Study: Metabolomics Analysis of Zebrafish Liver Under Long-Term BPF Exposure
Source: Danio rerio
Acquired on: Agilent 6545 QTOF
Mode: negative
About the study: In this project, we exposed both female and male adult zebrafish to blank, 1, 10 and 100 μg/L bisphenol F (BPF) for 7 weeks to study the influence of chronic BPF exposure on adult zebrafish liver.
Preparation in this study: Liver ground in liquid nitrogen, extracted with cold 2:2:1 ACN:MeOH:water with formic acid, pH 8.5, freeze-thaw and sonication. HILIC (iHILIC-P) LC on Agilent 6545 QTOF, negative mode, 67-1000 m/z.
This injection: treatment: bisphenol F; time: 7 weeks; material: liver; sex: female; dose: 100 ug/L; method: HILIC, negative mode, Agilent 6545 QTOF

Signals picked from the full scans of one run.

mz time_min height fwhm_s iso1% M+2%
697.3 1.03 3.1e3 5 30 -
786.5 1.03 2.1e3 7 45 -
267.2 1.03 7.5e2 10 - -
746.5 1.03 7.4e2 8 - -
336.3 1.04 4.8e3 6 24 -
736.5 1.04 2.0e3 8 38 24
760.5 1.04 6.2e2 7 - -
253.2 1.04 5.7e2 11 - -
93.0 1.04 4.9e2 42 - -
912.5 1.06 2.0e3 8 51 -
938.5 1.06 1.2e3 8 56 -
239.1 1.06 1.0e3 9 - -
940.6 1.06 8.2e2 8 60 -
878.6 1.06 7.2e2 6 - -
205.2 1.06 6.3e2 7 - -
918.6 1.06 4.9e2 6 - -
920.6 1.06 4.6e2 7 - -
866.6 1.08 1.6e5 7 41 14
840.5 1.08 2.0e4 8 34 26
892.6 1.08 1.8e4 7 41 -
890.5 1.08 1.2e4 7 43 -
850.6 1.08 7.7e3 7 44 -
864.5 1.08 4.6e3 8 45 -
846.6 1.08 2.6e3 8 41 17
914.5 1.08 1.1e3 8 47 -
876.6 1.08 1.1e3 9 50 -
880.6 1.08 1.1e3 8 61 -
848.6 1.08 1.1e3 7 37 -
792.5 1.08 1.0e3 13 43 -
183.0 1.08 7.6e2 9 - -
888.5 1.08 7.4e2 9 53 -
826.5 1.08 6.4e2 8 - -
828.6 1.08 3.6e2 8 - -
823.6 1.08 3.6e2 7 - -
820.6 1.09 2.8e4 7 34 -
157.1 1.09 1.1e4 7 9 -
818.5 1.09 9.0e3 8 38 -
844.6 1.09 4.0e3 8 46 -
171.1 1.09 3.5e3 6 12 -
804.6 1.09 1.9e3 8 38 19
824.5 1.09 1.6e3 9 42 -
816.5 1.09 1.1e3 9 40 -
802.6 1.09 7.4e2 8 52 -
874.6 1.09 7.3e2 9 55 -
794.5 1.09 3.7e2 6 - -
838.5 1.09 3.7e2 8 - -
235.1 1.09 3.5e2 5 - -
165.0 1.13 1.1e3 6 - -
226.2 1.13 4.6e2 6 - -
545.3 1.13 4.1e2 7 - -
531.3 1.14 3.6e5 9 22 4
113.0 1.14 1.0e4 5 - -
143.1 1.14 2.5e3 8 - -
822.6 1.14 1.7e3 12 - -
529.3 1.14 1.0e3 16 33 -
115.1 1.14 8.5e2 38 - -
69.0 1.16 1.3e3 5 - -
220.1 1.18 1.5e3 8 - -
155.0 1.18 5.7e2 27 - -
185.1 1.19 7.3e2 16 - -
333.1 1.19 5.9e2 4 - -
381.2 1.19 3.8e2 13 - -
763.6 1.21 2.0e3 7 46 -
568.3 1.23 1.3e3 6 30 -
129.1 1.23 1.2e3 7 - -
101.1 1.23 4.0e2 4 - -
619.3 1.24 3.5e3 6 25 -
242.1 1.24 2.1e3 7 - -
129.1 1.24 1.6e3 8 - -
599.3 1.24 8.0e2 5 - -
352.3 1.24 5.5e2 16 - -
628.3 1.26 2.1e4 4 25 13
584.4 1.26 1.4e4 5 23 -
524.3 1.26 7.3e3 5 24 11
480.3 1.26 5.4e3 5 20 -
617.3 1.26 3.8e3 5 29 -
612.3 1.26 1.1e3 4 - -
568.3 1.26 1.1e3 4 36 -
597.3 1.26 8.7e2 5 - -
610.4 1.26 8.7e2 5 - -
608.4 1.26 4.1e2 4 - -
556.3 1.28 1.3e5 4 18 3
582.3 1.28 3.4e4 4 22 -
249.0 1.28 1.1e4 4 12 -
580.3 1.28 9.1e3 4 24 -
540.3 1.28 6.7e3 4 - -
602.3 1.28 3.3e3 4 - -
409.2 1.28 3.1e3 4 - -
478.3 1.28 2.1e3 4 - -
498.3 1.28 2.0e3 4 29 -
566.3 1.28 1.9e3 5 - -
570.3 1.28 1.4e3 4 - -
237.1 1.28 9.8e2 13 - -
213.0 1.28 8.9e2 4 - -
113.0 1.28 7.0e2 7 - -
547.3 1.28 6.9e2 5 - -
91.0 1.29 1.6e4 44 5 -
514.3 1.29 6.2e3 3 28 -
103.0 1.29 6.2e3 5 - -
452.3 1.29 3.8e3 5 - -
